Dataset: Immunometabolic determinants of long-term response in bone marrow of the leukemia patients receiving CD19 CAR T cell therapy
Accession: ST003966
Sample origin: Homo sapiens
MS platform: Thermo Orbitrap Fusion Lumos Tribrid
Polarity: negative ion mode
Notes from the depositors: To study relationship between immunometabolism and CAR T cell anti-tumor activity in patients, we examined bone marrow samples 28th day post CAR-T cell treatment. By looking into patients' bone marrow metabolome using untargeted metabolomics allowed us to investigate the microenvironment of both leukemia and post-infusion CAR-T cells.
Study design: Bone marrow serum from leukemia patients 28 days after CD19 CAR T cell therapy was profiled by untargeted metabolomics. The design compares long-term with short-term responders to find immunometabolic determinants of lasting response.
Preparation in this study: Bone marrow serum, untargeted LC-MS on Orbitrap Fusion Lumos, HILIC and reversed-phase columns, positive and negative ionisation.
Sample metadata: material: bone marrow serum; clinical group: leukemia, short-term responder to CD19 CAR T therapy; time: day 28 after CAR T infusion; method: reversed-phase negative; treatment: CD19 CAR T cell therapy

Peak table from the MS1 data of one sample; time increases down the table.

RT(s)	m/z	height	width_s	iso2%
398	134.061	2.7e5	2	-
398	500.022	2.0e5	2	-
398	470.892	2.0e5	2	-
398	364.047	5.5e5	2	-
398	613.106	3.0e5	2	-
398	162.983	3.0e5	72	-
398	508.029	2.3e5	2	-
398	545.042	2.0e5	2	-
399	527.692	3.6e5	2	-
399	1056.391	2.4e5	2	-
399	279.990	9.9e5	4	-
399	365.940	4.4e5	3	-
399	269.961	2.7e5	4	-
400	471.245	8.9e5	2	-
400	379.128	8.8e5	3	-
400	419.073	3.9e5	3	-
400	456.063	3.2e5	2	-
400	546.132	2.8e5	2	-
400	296.980	2.1e5	4	-
401	131.071	6.2e5	8	-
401	827.322	4.0e5	2	-
401	688.786	7.4e5	2	-
401	606.744	6.4e5	2	-
401	919.417	6.3e5	3	-
401	1192.513	4.5e5	3	-
401	360.103	4.2e5	2	-
402	257.819	6.1e5	27	-
402	255.822	5.9e5	31	-
402	162.839	5.1e5	35	-
402	160.842	5.0e5	36	-
402	186.114	3.8e5	3	-
402	197.808	2.9e5	8	-
402	1105.481	5.2e5	2	-
402	534.717	4.4e5	2	-
402	554.690	4.0e5	2	-
402	195.811	2.6e5	8	-
402	1070.441	2.6e5	2	-
402	713.280	2.1e5	2	-
403	499.183	2.1e5	2	-
403	521.203	2.0e5	2	-
403	282.991	4.9e5	2	-
403	201.113	4.8e5	3	-
403	280.993	4.8e5	2	-
403	444.072	3.3e5	3	-
403	151.040	3.1e5	3	-
403	259.130	2.6e5	2	-
403	107.050	2.1e5	2	-
404	209.046	6.9e5	2	-
404	942.348	2.6e5	2	-
404	563.211	2.4e5	2	-
405	465.117	2.1e5	2	-
405	515.271	7.7e5	2	-
405	679.723	3.9e5	2	-
405	884.377	3.2e5	2	-
405	684.231	3.1e5	2	-
405	675.249	2.9e5	2	-
405	1307.539	2.7e5	2	-
405	345.156	2.0e5	3	-
406	240.981	9.3e5	3	-
406	243.135	2.3e5	2	-
406	161.024	2.2e5	3	-
406	215.002	4.0e5	3	-
407	215.868	3.2e5	32	-
407	230.997	2.3e5	3	-
407	516.199	3.0e5	2	-
408	492.070	8.1e5	2	-
408	529.250	6.3e5	3	-
408	538.075	5.9e5	2	-
408	294.056	5.0e5	2	-
408	615.010	2.9e5	2	-
408	578.021	2.9e5	3	-
408	570.013	2.4e5	2	-
409	969.360	1.1e6	2	15
409	484.176	3.2e5	3	-
409	423.069	8.6e5	2	-
409	486.083	4.7e5	2	-
409	172.098	3.1e5	2	-
409	613.238	2.0e5	2	-
410	740.290	1.3e6	2	-
410	437.085	1.1e6	3	-
410	453.080	5.4e5	2	-
410	559.297	3.8e5	2	-
410	233.931	2.5e5	180	-
410	192.067	3.7e5	3	-
410	188.998	3.6e5	58	-
410	205.840	3.1e5	24	-
410	207.837	3.1e5	23	-
410	217.866	2.2e5	32	-
410	170.833	2.1e5	32	-
410	199.805	2.0e5	3	-
411	182.082	5.7e5	2	-
411	517.205	4.0e5	2	-
411	283.082	2.5e5	2	-
411	195.064	2.2e5	3	-
411	194.046	2.0e5	3	-
412	626.247	2.5e5	2	-
413	573.276	3.0e5	2	-
413	759.369	1.1e6	2	11
413	510.144	2.4e5	3	-
414	855.317	1.1e6	3	-
